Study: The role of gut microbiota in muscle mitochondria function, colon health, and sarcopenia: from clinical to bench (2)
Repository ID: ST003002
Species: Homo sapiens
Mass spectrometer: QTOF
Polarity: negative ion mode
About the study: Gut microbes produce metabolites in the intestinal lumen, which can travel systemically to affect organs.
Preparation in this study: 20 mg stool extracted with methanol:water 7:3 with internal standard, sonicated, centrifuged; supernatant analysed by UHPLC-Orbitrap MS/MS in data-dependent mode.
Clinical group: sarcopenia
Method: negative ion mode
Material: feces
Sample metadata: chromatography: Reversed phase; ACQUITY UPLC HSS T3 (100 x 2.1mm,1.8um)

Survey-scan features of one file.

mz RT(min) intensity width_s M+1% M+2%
368.083 1.13 4.9e2 3 - -
233.066 1.13 4.9e2 4 - -
243.097 1.13 4.4e2 3 - -
287.078 1.13 4.4e2 3 - -
244.081 1.13 4.2e2 6 - -
218.067 1.13 3.8e2 2 - -
231.050 1.13 3.6e2 6 - -
175.061 1.13 3.4e2 4 - -
292.103 1.14 1.4e3 3 - -
261.006 1.14 1.1e3 3 - -
327.082 1.14 5.1e2 2 - -
233.102 1.14 4.9e2 2 - -
232.085 1.14 4.7e2 8 - -
242.068 1.14 4.7e2 5 - -
127.040 1.14 4.3e2 2 - -
177.021 1.14 4.2e2 2 - -
216.088 1.14 3.8e2 4 - -
156.067 1.14 3.8e2 8 - -
306.058 1.15 7.2e2 3 - -
218.103 1.15 3.3e2 3 - -
277.002 1.15 3.1e2 3 - -
201.079 1.15 3.0e2 2 - -
222.992 1.15 1.6e3 4 - -
406.145 1.15 1.4e3 3 - -
243.062 1.15 8.9e2 4 - -
317.098 1.15 5.6e2 7 - -
178.036 1.15 3.8e2 3 - -
241.002 1.16 1.8e3 3 - -
378.917 1.16 4.2e2 38 - -
289.002 1.17 4.6e2 10 - -
142.087 1.18 1.5e3 3 - -
161.045 1.18 1.2e3 5 - -
173.082 1.18 1.1e3 3 - -
203.056 1.18 9.2e2 7 - -
260.023 1.18 5.0e2 12 - -
143.035 1.18 3.4e2 4 - -
284.124 1.18 3.0e2 7 - -
245.013 1.19 1.0e3 4 - -
259.130 1.19 8.5e2 4 - -
349.076 1.19 4.0e2 4 - -
123.902 1.19 3.2e2 3 - -
212.091 1.19 3.2e2 3 - -
210.087 1.19 3.1e2 3 - -
87.046 1.20 1.6e3 4 - -
186.077 1.20 1.5e3 3 - -
131.035 1.20 1.3e3 4 - -
152.023 1.20 9.7e2 3 - -
220.991 1.20 3.8e2 3 - -
145.051 1.20 3.8e2 6 - -
116.929 1.20 3.6e2 10 - -
198.041 1.21 3.8e2 7 - -
239.104 1.21 3.3e2 2 - -
116.018 1.22 1.6e3 4 - -
128.018 1.22 7.8e2 3 - -
269.068 1.22 5.4e2 9 - -
231.087 1.23 1.6e3 9 - -
232.028 1.23 1.1e3 3 - -
147.067 1.23 7.3e2 14 - -
206.021 1.23 4.5e2 5 - -
201.077 1.24 1.3e3 8 - -
265.077 1.24 4.6e2 2 - -
120.039 1.25 6.1e2 3 - -
296.008 1.25 4.5e2 2 - -
239.069 1.25 4.3e2 4 - -
247.906 1.25 1.7e3 4 - -
99.009 1.25 1.3e3 5 - -
285.879 1.25 5.9e2 4 - -
254.067 1.25 4.9e2 10 - -
281.856 1.25 4.3e2 2 - -
261.055 1.25 4.2e2 2 - -
221.987 1.25 4.1e2 2 - -
239.071 1.25 3.6e2 8 - -
125.874 1.26 1.2e3 32 - -
241.884 1.26 1.1e3 5 - -
243.881 1.26 8.6e2 4 - -
240.999 1.26 6.5e2 5 - -
274.987 1.26 3.6e2 4 - -
210.940 1.26 3.2e2 3 - -
124.041 1.26 2.7e2 3 - -
277.860 1.27 9.5e2 4 - -
279.857 1.27 7.9e2 4 - -
341.098 1.27 3.2e2 3 - -
127.871 1.28 8.4e2 30 - -
290.063 1.29 8.9e2 3 - -
267.073 1.29 5.9e2 3 - -
275.076 1.29 2.9e2 4 - -
387.908 1.29 1.5e3 3 - -
389.905 1.29 1.3e3 4 - -
165.042 1.29 1.1e3 3 - -
214.018 1.29 9.5e2 4 - -
287.087 1.29 7.4e2 5 - -
111.021 1.29 5.9e2 3 - -
353.928 1.30 8.6e2 3 - -
153.032 1.30 8.2e2 4 - -
103.040 1.30 6.1e2 3 - -
227.904 1.30 5.2e2 14 - -
391.902 1.30 3.7e2 2 - -
351.932 1.31 1.4e3 4 - -
213.044 1.31 1.3e3 4 - -
111.046 1.31 5.2e2 15 - -
201.124 1.31 3.9e2 3 - -
981.015 1.32 3.3e2 21 - -
215.093 1.33 1.2e3 4 - -
197.082 1.33 1.1e3 4 - -
375.934 1.33 6.4e2 4 - -
340.150 1.33 6.1e2 4 - -
369.969 1.33 4.5e2 4 - -
339.956 1.34 9.3e2 3 - -
345.922 1.34 8.6e2 4 - -
251.070 1.34 5.4e2 2 - -
215.056 1.34 3.1e2 8 - -
214.999 1.34 9.9e2 6 - -
341.953 1.34 5.7e2 4 - -
259.816 1.34 4.9e2 16 - -
369.965 1.34 4.6e2 4 - -
275.114 1.34 4.4e2 4 - -
312.965 1.34 3.9e2 3 - -
393.894 1.34 3.3e2 5 - -
347.920 1.35 7.2e2 4 - -
275.023 1.35 5.9e2 6 - -
377.931 1.35 5.4e2 5 - -
227.024 1.36 3.7e2 11 - -
158.847 1.36 3.4e2 17 - -
160.041 1.37 4.9e2 7 - -
59.015 1.37 4.8e2 13 - -
214.072 1.37 4.6e2 7 - -
98.957 1.39 1.9e3 163 - -
323.962 1.39 4.3e2 3 - -
152.987 1.39 3.2e2 4 - -
204.031 1.39 2.9e2 4 - -
200.986 1.39 3.6e2 3 - -
218.010 1.39 3.2e2 4 - -
239.066 1.40 6.2e2 7 - -
192.066 1.40 4.8e2 4 - -
124.041 1.40 3.9e2 8 - -
103.040 1.41 1.5e3 6 - -
224.827 1.41 5.4e2 145 - -
201.889 1.41 5.2e2 21 - -
232.029 1.41 3.3e2 6 - -
208.062 1.41 2.8e2 5 - -
185.046 1.42 4.6e2 11 - -
315.144 1.42 3.6e2 4 - -
393.892 1.42 3.2e2 10 - -
144.066 1.43 6.1e2 5 - -
223.845 1.43 5.0e2 18 - -
243.897 1.43 5.0e2 22 - -
203.886 1.43 4.1e2 12 - -
114.056 1.44 7.8e2 8 - -
254.067 1.44 6.8e2 8 - -
287.054 1.44 5.9e2 5 - -
128.018 1.44 3.8e2 4 - -
116.929 1.44 3.4e2 4 - -
135.031 1.44 1.2e3 5 - -
102.056 1.44 4.5e2 3 - -
157.863 1.44 4.0e2 19 - -
201.834 1.44 3.3e2 7 - -
158.082 1.45 4.4e2 6 - -
371.028 1.45 3.0e2 3 - -
115.040 1.46 1.0e3 6 - -
215.140 1.46 6.7e2 7 - -
375.941 1.46 3.4e2 4 - -
245.896 1.46 3.3e2 7 - -
159.066 1.48 5.4e2 7 - -
124.891 1.48 4.0e2 4 - -
302.065 1.49 6.8e2 5 - -
177.845 1.49 6.1e2 21 - -
150.042 1.49 3.7e2 3 - -
269.067 1.49 3.5e2 6 - -
329.085 1.49 3.3e2 4 - -
197.903 1.49 3.2e2 7 - -
495.168 1.50 4.6e2 9 - -
145.863 1.50 2.9e2 3 - -
207.077 1.51 3.6e2 4 - -
468.150 1.51 3.3e2 4 - -
151.887 1.51 2.8e2 5 - -
157.061 1.52 3.7e2 8 - -
281.124 1.52 3.6e2 4 - -
308.907 1.53 8.3e2 9 - -
492.182 1.54 6.8e2 6 - -
182.897 1.54 4.4e2 5 - -
245.113 1.54 4.1e2 6 - -
306.910 1.54 1.6e3 8 - -
251.863 1.54 1.5e3 5 - -
253.860 1.54 1.5e3 5 - -
239.931 1.54 1.4e3 5 - -
200.863 1.54 1.1e3 6 - -
275.907 1.54 8.3e2 6 - -
271.938 1.54 7.4e2 5 - -
307.915 1.54 7.2e2 5 - -
331.960 1.54 5.7e2 4 - -
97.960 1.54 4.6e2 34 - -
241.928 1.54 4.6e2 5 - -
273.935 1.54 4.0e2 3 - -
303.050 1.54 3.7e2 4 - -
211.072 1.54 3.6e2 10 - -
384.934 1.54 3.5e2 27 - -
295.984 1.54 3.4e2 2 - -
216.887 1.54 3.0e2 3 - -
263.976 1.55 5.3e2 5 - -
255.858 1.55 5.0e2 6 - -
309.911 1.55 4.5e2 5 - -
217.884 1.56 1.8e3 5 - -
189.040 1.56 7.0e2 8 - -
202.861 1.56 6.7e2 5 - -
267.023 1.56 5.4e2 8 - -
277.905 1.56 5.2e2 6 - -
156.067 1.56 5.0e2 9 - -
222.952 1.57 4.4e2 23 - -
305.033 1.57 3.6e2 5 - -
299.952 1.57 3.0e2 3 - -
208.062 1.58 3.9e2 6 - -
217.118 1.59 4.9e2 5 - -
198.077 1.59 3.5e2 8 - -
197.903 1.59 3.6e2 8 - -
268.077 1.59 3.4e2 6 - -
257.077 1.60 3.2e2 5 - -
200.986 1.61 1.5e3 14 - -
151.026 1.61 5.0e2 13 - -
221.847 1.63 1.7e3 24 - -
189.957 1.63 1.1e3 27 - -
225.929 1.63 7.4e2 14 - -
253.082 1.63 6.1e2 7 - -
209.949 1.63 4.6e2 20 - -
228.051 1.63 4.5e2 7 - -
184.884 1.63 4.2e2 15 - -
387.140 1.63 4.1e2 7 - -
192.958 1.63 4.1e2 18 - -
144.066 1.63 3.2e2 3 - -
203.886 1.64 3.9e2 6 - -
232.975 1.64 3.5e2 4 - -
198.907 1.64 3.3e2 6 - -
335.065 1.64 2.7e2 2 - -
299.124 1.64 9.7e2 8 - -
103.921 1.64 9.7e2 68 - -
179.841 1.64 6.0e2 23 - -
291.988 1.64 4.1e2 52 - -
189.858 1.64 3.7e2 6 - -
210.900 1.64 3.3e2 14 - -
145.862 1.64 3.3e2 6 - -
122.894 1.65 1.1e3 26 - -
165.912 1.65 6.0e2 24 - -
269.914 1.65 5.5e2 28 - -
130.943 1.65 3.7e2 33 - -
186.856 1.65 3.4e2 4 - -
227.904 1.65 3.3e2 6 - -
226.072 1.65 2.8e2 7 - -
219.978 1.66 8.8e2 23 - -
170.884 1.66 5.1e2 23 - -
141.017 1.66 4.3e2 24 - -
59.015 1.66 4.0e2 9 - -
283.068 1.67 4.9e2 5 - -
124.891 1.67 3.4e2 7 - -
251.096 1.68 1.5e3 5 - -
178.834 1.68 8.8e2 95 - -
213.076 1.68 4.8e2 11 - -
157.863 1.68 2.7e2 3 - -
176.837 1.69 9.6e2 110 - -
258.145 1.69 4.4e2 5 - -
134.047 1.69 3.5e2 3 - -
180.831 1.69 3.1e2 4 - -
183.879 1.70 5.5e2 6 - -
302.065 1.70 4.6e2 2 - -
181.054 1.71 1.1e3 5 - -
201.124 1.71 6.3e2 7 - -
139.889 1.71 6.2e2 6 - -
253.905 1.71 3.4e2 4 - -
393.892 1.71 2.8e2 12 - -
295.870 1.72 1.9e3 6 - -
285.059 1.72 1.6e3 4 - -
250.984 1.72 1.3e3 6 - -
216.012 1.72 1.2e3 5 - -
153.017 1.72 1.2e3 6 - -
281.913 1.72 8.6e2 5 - -
351.965 1.72 7.5e2 4 - -
261.978 1.72 6.1e2 6 - -
289.881 1.72 4.5e2 4 - -
222.928 1.72 4.5e2 4 - -
116.929 1.72 3.6e2 21 - -
231.978 1.73 1.5e3 5 - -
301.024 1.73 1.1e3 4 - -
266.950 1.73 1.0e3 5 - -
411.129 1.73 7.9e2 5 - -
215.056 1.73 5.7e2 6 - -
323.006 1.73 5.5e2 4 - -
188.994 1.73 5.0e2 4 - -
138.020 1.74 5.8e2 21 - -
204.959 1.74 4.5e2 6 - -
303.988 1.74 3.5e2 4 - -
173.045 1.74 3.0e2 2 - -
185.875 1.74 2.9e2 5 - -
208.062 1.74 1.3e3 6 - -
185.962 1.74 7.9e2 5 - -
282.918 1.74 7.6e2 5 - -
237.099 1.74 4.1e2 2 - -
141.886 1.74 3.8e2 5 - -
254.067 1.74 2.8e2 4 - -
220.931 1.75 8.3e2 6 - -
231.135 1.75 5.3e2 5 - -
229.003 1.75 5.1e2 5 - -
161.082 1.76 6.0e2 4 - -
187.108 1.76 5.4e2 11 - -
239.057 1.76 5.1e2 4 - -
237.933 1.76 3.3e2 5 - -
128.036 1.77 3.8e2 2 - -
221.844 1.79 1.3e3 4 - -
137.072 1.79 3.5e2 5 - -
186.078 1.79 2.8e2 2 - -
530.128 1.80 7.2e2 4 - -
254.975 1.80 5.8e2 3 - -
324.913 1.80 5.1e2 3 - -
401.174 1.80 3.9e2 2 - -
288.933 1.80 3.9e2 8 - -
284.021 1.81 7.3e2 4 - -
103.055 1.81 7.1e2 3 - -
115.040 1.81 5.9e2 10 - -
249.049 1.81 5.8e2 3 - -
202.072 1.81 5.6e2 5 - -
222.030 1.81 5.0e2 3 - -
187.061 1.81 4.5e2 16 - -
322.060 1.81 4.0e2 3 - -
315.145 1.81 3.9e2 3 - -
325.034 1.81 3.8e2 3 - -
337.025 1.81 3.6e2 2 - -
246.075 1.82 5.8e2 2 - -
123.902 1.82 4.2e2 3 - -
143.071 1.83 7.5e2 4 - -
97.960 1.83 2.9e2 5 - -
59.015 1.84 4.1e2 14 - -
175.061 1.85 1.6e3 7 - -
406.160 1.85 4.0e2 2 - -
175.025 1.85 3.3e2 4 - -
225.088 1.86 8.7e2 3 - -
398.153 1.86 6.2e2 6 - -
384.934 1.86 3.9e2 45 - -
389.991 1.87 5.5e2 3 - -
383.988 1.87 5.0e2 3 - -
339.051 1.87 4.6e2 3 - -
414.035 1.87 3.9e2 3 - -
301.104 1.88 2.0e3 4 - -
117.056 1.88 1.3e3 4 - -
394.125 1.88 1.2e3 3 - -
183.066 1.88 7.1e2 3 - -
392.966 1.88 4.3e2 2 - -
281.247 1.88 3.8e2 6 - -
259.130 1.88 8.0e2 5 - -
316.871 1.88 6.3e2 5 - -
405.918 1.88 5.9e2 3 - -
107.038 1.88 4.9e2 4 - -
156.996 1.88 4.8e2 8 - -
237.012 1.88 4.5e2 4 - -
123.045 1.88 4.2e2 2 - -
283.093 1.88 3.5e2 4 - -
271.985 1.88 3.4e2 2 - -
363.945 1.88 3.3e2 4 - -
296.907 1.89 2.8e2 4 - -
312.876 1.90 1.8e3 5 - -
314.873 1.90 1.6e3 4 - -
124.041 1.90 6.8e2 6 - -
206.046 1.90 6.0e2 7 - -
360.177 1.90 3.4e2 3 - -
294.910 1.90 3.4e2 5 - -
267.073 1.91 1.5e3 3 - -
162.056 1.91 6.6e2 7 - -
161.082 1.91 4.5e2 6 - -
484.192 1.91 4.4e2 6 - -
198.078 1.91 4.4e2 13 - -
240.051 1.92 1.5e3 6 - -
160.041 1.92 9.1e2 7 - -
173.045 1.92 7.2e2 5 - -
215.093 1.92 6.4e2 5 - -
299.034 1.93 7.6e2 8 - -
390.086 1.93 4.3e2 4 - -
570.134 1.93 4.3e2 3 - -
201.889 1.93 4.3e2 15 - -
192.958 1.93 3.9e2 11 - -
223.845 1.93 3.9e2 5 - -
222.023 1.94 5.5e2 7 - -
259.082 1.94 3.2e2 4 - -
178.087 1.95 8.0e2 3 - -
105.002 1.95 7.6e2 3 - -
358.977 1.95 4.6e2 5 - -
145.050 1.95 4.4e2 6 - -
305.021 1.95 3.7e2 4 - -
195.933 1.95 3.1e2 3 - -
203.832 1.95 2.7e2 5 - -
177.845 1.96 5.1e2 12 - -
334.932 1.96 2.9e2 2 - -
285.037 1.97 6.0e2 7 - -
222.952 1.97 3.6e2 12 - -
201.834 1.97 3.2e2 13 - -
249.978 1.98 1.5e3 86 - -
243.897 1.98 4.7e2 13 - -
141.017 1.98 4.6e2 34 - -
563.152 1.98 4.4e2 2 - -
90.986 1.98 7.9e2 6 - -
258.145 1.98 6.1e2 4 - -
209.949 1.98 3.7e2 12 - -
124.891 1.98 3.2e2 9 - -
130.943 1.99 4.4e2 16 - -
981.016 1.99 3.4e2 37 - -
